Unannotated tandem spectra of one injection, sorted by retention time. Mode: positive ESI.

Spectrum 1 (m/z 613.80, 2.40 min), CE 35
# above 50% of base peak
407.6977
# 10-50%
335.2523 383.5400 576.6553

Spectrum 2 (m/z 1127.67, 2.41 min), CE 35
# above 50% of base peak
506.3575

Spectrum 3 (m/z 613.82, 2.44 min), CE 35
# above 50% of base peak
509.0190

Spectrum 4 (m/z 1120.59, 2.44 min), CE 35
# above 50% of base peak
671.6505 976.2489

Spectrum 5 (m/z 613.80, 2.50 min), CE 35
# above 50% of base peak
551.9648

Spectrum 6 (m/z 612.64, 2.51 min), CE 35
# above 50% of base peak
396.2451 453.8242

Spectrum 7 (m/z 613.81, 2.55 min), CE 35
# above 50% of base peak
327.3992
# 10-50%
429.5546

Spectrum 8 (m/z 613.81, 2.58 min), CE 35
# above 50% of base peak
357.8594
# 10-50%
290.2806

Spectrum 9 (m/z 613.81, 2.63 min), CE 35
# above 50% of base peak
556.2884

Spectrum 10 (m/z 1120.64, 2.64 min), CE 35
# above 50% of base peak
396.1708

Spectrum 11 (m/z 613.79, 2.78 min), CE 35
# above 50% of base peak
293.8918

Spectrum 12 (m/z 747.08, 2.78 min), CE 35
# above 50% of base peak
652.6120
# 10-50%
547.7141

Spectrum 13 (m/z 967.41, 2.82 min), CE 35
# above 50% of base peak
966.1407

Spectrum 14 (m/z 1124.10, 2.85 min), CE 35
# above 50% of base peak
940.4126

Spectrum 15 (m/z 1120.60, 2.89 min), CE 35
# above 50% of base peak
856.7562

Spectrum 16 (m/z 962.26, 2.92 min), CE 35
# above 50% of base peak
946.3936

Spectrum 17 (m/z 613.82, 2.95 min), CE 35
# above 50% of base peak
593.0242

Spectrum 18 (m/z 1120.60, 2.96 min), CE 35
# above 50% of base peak
693.4045 778.9854

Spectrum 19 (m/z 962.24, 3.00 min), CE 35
# above 50% of base peak
499.5020

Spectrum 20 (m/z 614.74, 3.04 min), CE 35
# above 50% of base peak
416.2713

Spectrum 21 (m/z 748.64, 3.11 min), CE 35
# above 50% of base peak
323.2224 726.6891

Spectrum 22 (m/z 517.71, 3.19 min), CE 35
# above 50% of base peak
402.7094

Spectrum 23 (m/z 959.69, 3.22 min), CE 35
# above 50% of base peak
609.5453

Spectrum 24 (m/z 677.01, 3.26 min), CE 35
# above 50% of base peak
194.8389 487.7307

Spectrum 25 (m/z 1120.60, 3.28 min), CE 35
# above 50% of base peak
628.6544 727.6743 986.6995 1100.8063
# 10-50%
1074.6653

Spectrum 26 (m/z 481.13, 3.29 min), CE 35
# above 50% of base peak
122.0374

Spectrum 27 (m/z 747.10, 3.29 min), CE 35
# above 50% of base peak
338.3860

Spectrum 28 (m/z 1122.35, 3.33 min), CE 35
# above 50% of base peak
661.7247

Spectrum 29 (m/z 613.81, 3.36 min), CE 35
# above 50% of base peak
380.2239

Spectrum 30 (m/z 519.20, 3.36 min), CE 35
# above 50% of base peak
163.8056

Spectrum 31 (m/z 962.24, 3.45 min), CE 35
# above 50% of base peak
289.6265 906.8172
# 10-50%
394.7305

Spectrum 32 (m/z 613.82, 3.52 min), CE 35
# above 50% of base peak
520.9910

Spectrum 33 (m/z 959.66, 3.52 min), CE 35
# above 50% of base peak
887.4783

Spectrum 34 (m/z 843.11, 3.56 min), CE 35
# above 50% of base peak
279.1187 770.6945

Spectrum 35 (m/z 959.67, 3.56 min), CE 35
# above 50% of base peak
543.1050 689.6473

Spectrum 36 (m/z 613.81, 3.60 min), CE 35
# above 50% of base peak
177.2342 291.0768

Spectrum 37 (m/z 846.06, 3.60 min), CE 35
# above 50% of base peak
495.4209

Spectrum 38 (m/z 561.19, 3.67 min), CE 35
# above 50% of base peak
286.5042
# 10-50%
154.2008

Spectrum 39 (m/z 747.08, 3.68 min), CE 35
# above 50% of base peak
504.7582
# 10-50%
202.7238

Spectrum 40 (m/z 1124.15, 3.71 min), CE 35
# above 50% of base peak
331.4365
# 10-50%
445.7856

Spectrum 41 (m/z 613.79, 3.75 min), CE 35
# above 50% of base peak
584.9403

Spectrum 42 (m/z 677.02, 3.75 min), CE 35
# above 50% of base peak
586.4407

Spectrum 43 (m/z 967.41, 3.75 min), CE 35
# above 50% of base peak
662.9239

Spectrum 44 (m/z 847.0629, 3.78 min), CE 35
# above 50% of base peak
287.1946

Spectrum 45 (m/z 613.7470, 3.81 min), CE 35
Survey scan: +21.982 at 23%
# above 50% of base peak
210.0909
# 10-50%
225.8713

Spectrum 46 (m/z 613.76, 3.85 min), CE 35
# above 50% of base peak
400.9470

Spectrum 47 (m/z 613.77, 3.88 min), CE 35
# above 50% of base peak
600.8561
# 10-50%
421.2722

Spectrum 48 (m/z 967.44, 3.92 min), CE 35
# above 50% of base peak
259.0181 561.5671

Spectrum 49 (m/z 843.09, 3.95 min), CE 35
# above 50% of base peak
351.0450

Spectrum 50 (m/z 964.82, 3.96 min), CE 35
# above 50% of base peak
383.5167 451.7586

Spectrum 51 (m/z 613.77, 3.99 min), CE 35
# above 50% of base peak
185.5140

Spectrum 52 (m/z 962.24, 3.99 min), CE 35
# above 50% of base peak
329.2147

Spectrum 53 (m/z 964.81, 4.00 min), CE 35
# above 50% of base peak
649.9406

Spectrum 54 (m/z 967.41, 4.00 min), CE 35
# above 50% of base peak
856.2310 915.3065

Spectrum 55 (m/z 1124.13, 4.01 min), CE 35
# above 50% of base peak
472.2302 472.9532

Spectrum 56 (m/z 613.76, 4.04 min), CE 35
# above 50% of base peak
550.0677

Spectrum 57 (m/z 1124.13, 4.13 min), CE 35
# above 50% of base peak
951.7080

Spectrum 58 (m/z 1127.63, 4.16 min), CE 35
# above 50% of base peak
443.7203

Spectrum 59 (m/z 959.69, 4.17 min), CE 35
# above 50% of base peak
714.4216

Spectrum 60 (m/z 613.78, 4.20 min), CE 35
# above 50% of base peak
456.9908
# 10-50%
542.9634

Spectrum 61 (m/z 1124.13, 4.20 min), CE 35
# above 50% of base peak
680.8973
# 10-50%
1076.1782

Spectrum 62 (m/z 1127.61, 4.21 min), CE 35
# above 50% of base peak
486.6410 685.0860 753.0721

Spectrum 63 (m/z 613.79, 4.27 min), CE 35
# above 50% of base peak
452.0810
# 10-50%
165.7088

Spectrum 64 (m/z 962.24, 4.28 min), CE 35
# above 50% of base peak
392.2968

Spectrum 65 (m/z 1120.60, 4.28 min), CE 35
# above 50% of base peak
965.0632

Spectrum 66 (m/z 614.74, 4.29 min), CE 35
# above 50% of base peak
436.4583

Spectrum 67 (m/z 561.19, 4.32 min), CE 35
# above 50% of base peak
159.0458 431.3550
# 10-50%
238.6904

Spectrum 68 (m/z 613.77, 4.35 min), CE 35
# above 50% of base peak
541.9312
# 10-50%
269.5725 395.3315 516.8337

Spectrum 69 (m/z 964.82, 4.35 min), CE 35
# above 50% of base peak
742.9172

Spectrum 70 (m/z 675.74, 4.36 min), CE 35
# above 50% of base peak
324.6694

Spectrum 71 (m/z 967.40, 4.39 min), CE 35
# above 50% of base peak
291.5063

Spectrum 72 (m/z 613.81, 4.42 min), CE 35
# above 50% of base peak
385.7225

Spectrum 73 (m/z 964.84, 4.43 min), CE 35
# above 50% of base peak
734.7805
# 10-50%
261.9630

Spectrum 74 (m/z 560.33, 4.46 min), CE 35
# above 50% of base peak
163.6001

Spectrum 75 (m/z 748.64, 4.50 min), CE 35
# above 50% of base peak
590.4491
# 10-50%
553.4194 559.9382

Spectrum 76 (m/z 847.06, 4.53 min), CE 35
# above 50% of base peak
609.3821

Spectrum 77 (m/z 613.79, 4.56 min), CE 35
# above 50% of base peak
478.7847

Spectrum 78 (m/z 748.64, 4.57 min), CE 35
# above 50% of base peak
602.9939
# 10-50%
495.8565

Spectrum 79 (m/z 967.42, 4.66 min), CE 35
# above 50% of base peak
294.2805

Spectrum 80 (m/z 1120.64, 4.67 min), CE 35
# above 50% of base peak
329.5304 877.2065

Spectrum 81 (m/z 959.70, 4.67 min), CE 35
# above 50% of base peak
711.9144

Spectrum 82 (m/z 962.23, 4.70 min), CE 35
# above 50% of base peak
586.0999 636.9492

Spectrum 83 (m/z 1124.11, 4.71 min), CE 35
# above 50% of base peak
323.9824

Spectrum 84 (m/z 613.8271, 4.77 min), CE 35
# above 50% of base peak
345.6781

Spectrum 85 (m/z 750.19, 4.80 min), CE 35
# above 50% of base peak
507.8596

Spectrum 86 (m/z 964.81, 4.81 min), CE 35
# above 50% of base peak
766.9723

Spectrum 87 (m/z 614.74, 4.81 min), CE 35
# above 50% of base peak
176.7435 481.9387

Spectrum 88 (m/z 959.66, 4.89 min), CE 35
# above 50% of base peak
739.5119

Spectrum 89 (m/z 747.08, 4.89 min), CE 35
# above 50% of base peak
579.0638

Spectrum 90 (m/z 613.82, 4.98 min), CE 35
# above 50% of base peak
349.8152

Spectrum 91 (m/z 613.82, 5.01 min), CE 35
# above 50% of base peak
293.1254
# 10-50%
304.5648

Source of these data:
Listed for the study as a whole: food metagenome, blank sample
MS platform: LTQ-FT (Thermo Fisher Scientific)
Run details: organism: food metagenome; food: Yogurt
Data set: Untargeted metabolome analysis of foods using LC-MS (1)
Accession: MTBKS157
